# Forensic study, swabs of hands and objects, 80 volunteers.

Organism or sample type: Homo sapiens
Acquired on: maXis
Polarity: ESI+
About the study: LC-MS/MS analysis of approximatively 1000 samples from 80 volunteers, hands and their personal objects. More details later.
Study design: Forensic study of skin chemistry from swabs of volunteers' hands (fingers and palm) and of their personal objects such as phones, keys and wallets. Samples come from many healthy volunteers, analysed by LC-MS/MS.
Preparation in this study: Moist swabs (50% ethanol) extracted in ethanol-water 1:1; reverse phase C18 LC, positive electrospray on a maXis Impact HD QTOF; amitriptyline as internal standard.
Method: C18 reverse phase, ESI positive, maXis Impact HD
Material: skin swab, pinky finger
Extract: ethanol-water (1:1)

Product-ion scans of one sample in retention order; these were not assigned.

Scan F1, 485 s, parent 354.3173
77.003	12
95.029	13
99.063	25
100.067	12
100.947	13
101.037	12
111.060	12
114.073	13
115.964	10
117.074	18
123.039	11
127.091	33
131.092	11
132.090	15
135.078	13
148.083	12
203.052	11
203.985	15
218.937	10
231.042	13
239.213	11
275.274	12
280.743	17
295.285	19
306.854	11
313.283	19
314.284	17
314.319	11
331.298	57
332.312	28
333.308	14
333.827	11
334.303	11
349.000	12
350.327	12
354.316	100

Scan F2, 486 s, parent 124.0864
111.045	18
124.086	100

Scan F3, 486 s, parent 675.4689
80.951	16
121.036	12
197.988	10
220.218	11
282.985	9
338.895	9
344.016	9
350.003	9
365.133	12
374.779	13
395.153	9
402.776	17
418.763	12
440.855	9
482.149	10
489.387	12
523.407	14
534.369	13
537.858	10
540.864	9
555.422	10
558.734	11
604.925	9
605.497	9
629.469	16
634.160	14
666.024	13
671.519	13
672.462	10
672.504	16
672.926	9
672.967	9
673.126	17
673.282	13
673.597	10
675.470	100

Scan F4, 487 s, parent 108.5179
86.123	13
98.010	100
98.921	96
99.023	34
100.005	100
106.019	67

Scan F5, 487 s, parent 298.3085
109.107	14
111.116	12
115.073	13
129.125	17
151.151	12
160.025	12
169.164	17
174.131	17
179.172	9
184.887	17
186.789	4
195.032	10
211.793	14
213.242	7
221.228	8
228.995	14
233.231	14
233.897	10
233.918	12
235.882	15
239.866	12
253.898	12
256.267	43
257.245	14
263.261	5
273.897	10
281.146	11
281.259	12
289.128	9
292.093	3
298.306	100

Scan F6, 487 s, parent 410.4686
125.096	8
128.149	16
138.989	7
191.104	19
195.126	20
198.204	15
199.022	17
200.995	10
204.088	22
247.171	12
284.814	19
301.145	18
322.788	20
341.150	15
347.327	3
366.349	13
367.206	15
374.441	18
410.472	100

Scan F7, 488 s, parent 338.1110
149.956	64
154.180	100
180.099	64
221.799	93
254.282	32
255.961	57
263.141	61
298.316	55
299.110	57
319.202	55
319.298	64
320.720	21

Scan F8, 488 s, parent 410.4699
101.057	11
122.024	8
139.075	5
140.066	9
171.158	3
172.117	17
197.072	13
204.104	10
214.244	12
227.220	4
241.182	8
242.097	10
262.052	4
265.002	7
279.987	10
293.202	13
322.713	10
343.275	8
354.286	7
359.766	10
365.987	11
366.787	10
377.868	6
410.470	100

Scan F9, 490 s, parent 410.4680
82.024	7
97.067	12
126.022	12
151.009	9
186.222	11
190.898	14
205.097	8
214.261	10
223.983	11
233.213	14
252.133	6
262.951	8
271.143	8
304.077	10
323.974	9
342.270	9
345.240	7
353.276	12
364.893	11
402.205	10
410.471	100

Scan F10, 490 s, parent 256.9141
95.112	100
97.078	72
126.959	28
139.887	85
139.984	85
167.089	66
169.200	10
191.005	56
195.940	98
211.879	75
212.890	71
215.873	69
215.897	56
233.146	74
233.891	64
238.230	90
241.145	72
246.980	84
251.026	33
251.925	20

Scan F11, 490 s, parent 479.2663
88.974	94
164.912	36
168.039	72
185.891	55
206.011	100
222.068	76
228.231	78
284.824	88
301.065	46
337.122	43
348.075	73
384.765	43
401.731	40
405.293	61
417.831	82
417.961	51
439.138	82
441.297	55
476.469	31
477.402	57

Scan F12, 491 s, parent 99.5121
87.999	32
88.020	31
90.675	6
90.727	8
97.013	30
99.509	100

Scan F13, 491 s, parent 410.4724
96.940	40
105.071	36
116.048	31
160.846	36
168.036	39
173.120	34
191.107	36
195.123	22
214.038	38
218.035	16
234.989	39
260.902	37
275.046	35
276.859	42
313.171	29
313.907	46
324.798	30
337.349	37
339.807	20
355.233	29
364.305	45
364.977	43
373.810	35
395.350	37
397.254	54
407.345	29
408.863	15
410.467	100

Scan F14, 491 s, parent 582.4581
109.105	38
117.089	55
133.088	34
177.116	36
211.246	48
221.128	38
222.175	50
226.870	40
242.979	25
256.964	33
283.260	31
293.215	35
302.817	21
315.293	38
338.376	57
348.933	38
352.414	27
355.765	28
365.155	50
394.789	42
399.794	38
418.079	38
438.766	26
441.281	38
446.709	38
457.721	38
462.869	37
472.118	38
527.357	25
537.411	21
538.172	51
538.878	48
553.231	44
579.304	37
580.510	26
582.459	100

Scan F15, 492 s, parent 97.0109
97.071	100

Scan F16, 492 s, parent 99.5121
77.997	100
88.006	81
89.006	72
91.005	88
97.011	79

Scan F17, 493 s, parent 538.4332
106.021	16
107.076	25
109.101	14
133.084	20
177.028	15
197.078	21
199.092	25
205.110	22
211.105	18
255.275	15
274.793	17
276.975	14
283.273	21
293.757	20
300.111	21
306.958	20
314.965	27
358.279	21
375.076	16
385.231	19
397.920	18
401.764	24
470.746	15
475.464	27
484.282	13
489.799	16
493.417	16
495.364	17
497.357	14
505.745	22
518.833	16
521.762	17
535.460	20
536.481	16
536.610	14
538.441	100

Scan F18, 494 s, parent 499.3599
158.963	7
162.907	7
184.879	9
184.898	12
214.818	9
258.825	9
260.805	9
265.109	7
265.876	7
291.048	6
303.170	7
309.842	7
314.901	9
318.013	8
319.919	13
338.091	10
352.742	6
353.333	14
360.826	7
368.853	9
418.714	6
435.761	7
451.719	9
453.322	8
456.332	7
475.459	9
477.398	6
482.970	9
493.887	8
496.586	7
497.335	18
497.379	8
497.423	7
497.459	8
497.521	9
499.357	100

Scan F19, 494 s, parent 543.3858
199.128	69
219.004	55
242.865	51
264.271	55
282.157	100
296.900	60
301.266	57
303.219	44
306.899	39
313.287	44
331.301	48
336.754	44
355.289	55
359.303	31
373.180	77
374.991	51
397.785	62
413.337	58
427.176	98
428.163	42
439.408	56
444.712	60
449.234	38
454.757	75
478.741	45
482.406	63
489.431	56
496.723	56
503.507	43
519.938	55
524.412	62
536.209	35
538.855	40
540.346	58
540.485	42
541.390	64

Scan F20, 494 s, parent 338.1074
118.976	75
158.124	100
162.131	75
168.078	45
191.891	52
213.009	47
214.128	36
214.800	24
255.958	93
256.916	49
266.068	8
294.019	84
308.884	71
315.247	72
316.126	60
318.211	73
319.290	57
321.279	49
323.288	59
338.109	77

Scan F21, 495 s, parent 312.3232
75.993	18
88.080	20
184.979	14
213.898	19
217.102	20
269.320	20
270.287	14
295.063	24
295.288	17
302.914	11
310.296	9
312.326	100

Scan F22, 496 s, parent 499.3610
156.944	13
158.963	12
206.863	18
216.098	12
227.955	14
237.222	10
252.879	18
254.253	10
278.850	5
284.824	15
307.850	9
346.157	11
352.802	9
358.150	20
363.114	14
365.904	12
380.310	15
410.758	10
438.062	17
445.218	7
451.258	9
451.815	19
452.847	16
453.799	10
457.814	5
463.104	8
471.505	7
475.705	11
476.382	3
479.394	5
497.188	16
497.356	19
497.454	14
499.357	100

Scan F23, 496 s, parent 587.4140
184.887	99
185.886	60
205.114	55
212.018	36
218.919	69
243.112	24
254.145	67
268.065	42
271.003	41
275.102	35
283.266	50
285.257	42
294.213	53
297.030	36
311.253	34
346.771	26
399.237	36
431.385	35
436.744	43
449.132	30
453.406	37
474.748	24
475.341	40
547.369	32
548.262	47
568.479	28
569.052	34
584.352	45
584.453	35
584.554	36
585.395	29
585.407	27
585.521	26
585.561	38
585.597	24
587.417	100

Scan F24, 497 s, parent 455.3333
173.122	10
184.881	12
191.106	8
216.921	14
230.238	4
277.147	13
283.162	10
284.794	5
305.775	6
325.726	4
341.876	13
350.014	13
362.380	9
363.129	9
366.805	12
371.147	9
374.713	7
380.868	10
403.882	9
407.209	6
408.377	12
408.758	17
413.246	4
413.291	6
423.363	5
424.812	6
426.170	7
427.706	8
432.902	8
434.326	9
455.333	100

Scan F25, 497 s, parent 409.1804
116.057	50
117.054	18
163.913	31
172.113	100
173.140	31
174.104	19
190.895	20
195.092	17
195.123	8
204.089	64
204.866	12
205.085	12
210.023	14
218.933	15
236.833	12
243.165	6
244.842	20
258.902	21
295.237	32
355.225	10
363.209	22
375.098	16
391.325	5

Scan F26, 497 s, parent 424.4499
90.975	20
140.134	15
158.975	18
163.138	13
173.106	14
188.158	10
214.046	14
215.126	15
217.079	23
235.093	15
242.846	15
254.871	9
257.273	11
259.237	10
264.875	11
285.119	11
289.148	11
291.169	10
326.218	11
354.136	18
355.806	16
357.353	7
357.793	5
365.094	15
367.327	19
369.907	13
375.183	20
382.329	23
407.357	17
424.456	100

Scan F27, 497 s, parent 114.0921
79.057	21
111.017	31
114.091	100

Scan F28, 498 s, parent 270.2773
85.098	9
111.082	10
121.128	8
125.098	8
148.848	11
151.119	13
210.242	4
212.047	10
212.082	9
246.946	10
252.269	6
255.233	9
270.277	100

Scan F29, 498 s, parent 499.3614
90.977	25
192.014	29
203.038	32
205.102	19
211.101	27
219.999	23
239.112	21
244.232	32
244.845	24
247.971	29
274.756	24
340.830	30
346.793	32
347.801	12
358.955	35
359.174	28
363.792	21
371.101	19
374.779	31
396.366	19
398.931	22
409.872	17
413.268	21
435.760	15
456.705	36
475.397	15
479.724	13
479.833	14
496.417	31
496.534	31
496.569	24
497.267	31
497.298	18
497.346	25
497.405	16
499.360	100

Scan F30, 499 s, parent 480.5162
136.859	72
157.138	79
228.231	61
230.815	65
233.122	64
243.286	41
247.027	45
251.903	79
267.161	59
294.817	33
310.135	51
337.115	53
338.105	59
338.152	45
340.360	91
350.118	100
352.970	68
355.304	63
372.807	47
385.850	64
389.169	75
412.307	69
423.805	44
425.038	32
435.358	88
435.802	51
439.136	44
440.112	24
441.117	44
460.229	43
461.262	65
471.366	56
478.449	36

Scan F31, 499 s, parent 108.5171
97.510	24
98.013	66
98.511	100
99.423	28
100.510	38
103.805	3
108.514	36

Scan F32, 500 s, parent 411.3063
101.065	12
116.067	11
140.081	11
172.114	31
173.122	8
184.884	13
204.096	15
206.091	11
206.143	4
208.212	5
219.216	11
221.077	11
261.113	6
262.854	11
273.147	9
315.165	11
315.296	7
324.157	9
345.229	6
351.071	11
356.925	10
359.246	11
382.290	7
385.109	11
403.099	6
409.104	14
409.168	8
409.361	9
409.764	11
411.308	100

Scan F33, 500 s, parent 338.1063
83.082	43
126.138	64
130.966	74
151.998	19
152.096	67
153.051	68
168.859	70
169.097	100
184.803	44
221.222	80
224.117	62
271.847	41
297.870	36
301.904	56
319.194	59
336.196	46

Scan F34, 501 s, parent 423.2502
155.042	33
158.988	34
162.988	37
169.027	43
170.994	38
171.028	36
176.983	36
179.973	48
183.043	34
185.002	49
185.038	38
189.007	64
191.003	36
197.083	38
199.002	50
207.206	35
209.082	35
212.244	48
225.100	41
227.049	34
238.117	38
241.068	37
243.097	33
248.109	50
255.052	33
341.204	49
377.265	34
379.400	37
384.239	39
395.233	57
396.219	65
397.223	43
400.231	100
408.332	40
409.349	34
421.212	65

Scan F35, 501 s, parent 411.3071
172.116	68
173.106	29
181.074	35
183.067	45
203.784	37
204.081	81
253.784	32
280.010	27
280.120	53
316.320	37
326.793	33
341.241	50
343.216	39
364.722	24
371.178	24
373.222	28
381.734	36
392.344	11
395.267	23
411.307	100

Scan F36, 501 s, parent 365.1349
118.045	44
118.060	12
121.097	34
134.085	43
151.095	35
176.038	38
199.024	43
202.104	22
239.121	30
259.237	38
279.156	42
310.111	20
319.908	34
326.301	41
333.145	26
341.943	16
365.130	100

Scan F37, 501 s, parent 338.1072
95.089	74
136.968	51
143.822	40
211.946	100
214.101	60
217.040	58
264.251	33
286.904	53
291.180	58
293.222	78
308.901	54
315.172	70
319.283	35
333.116	18
336.199	12

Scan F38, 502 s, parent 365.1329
80.944	16
112.084	6
115.075	22
184.887	11
209.010	13
209.188	22
225.097	19
244.118	36
252.178	14
252.857	8
254.063	13
283.025	14
303.215	22
307.275	17
319.912	19
329.277	17
351.392	2
363.198	14
365.134	100

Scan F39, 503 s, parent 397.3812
109.968	50
121.097	52
135.114	50
147.117	85
163.155	42
173.010	36
189.174	56
211.075	42
214.040	44
217.202	37
219.213	44
248.238	43
250.102	37
257.212	53
263.273	50
275.270	55
279.153	51
296.287	47
296.752	57
299.275	36
301.010	48
311.285	42
333.815	61
352.294	46
353.751	40
353.835	41
357.214	53
360.098	54
373.172	45
379.297	37
379.326	52
379.752	48
380.326	38
395.232	56
395.288	49
397.382	100

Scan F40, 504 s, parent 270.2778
173.913	5
179.217	13
184.903	34
193.159	21
204.929	16
207.137	13
225.032	16
235.129	18
237.228	21
248.886	23
270.281	100
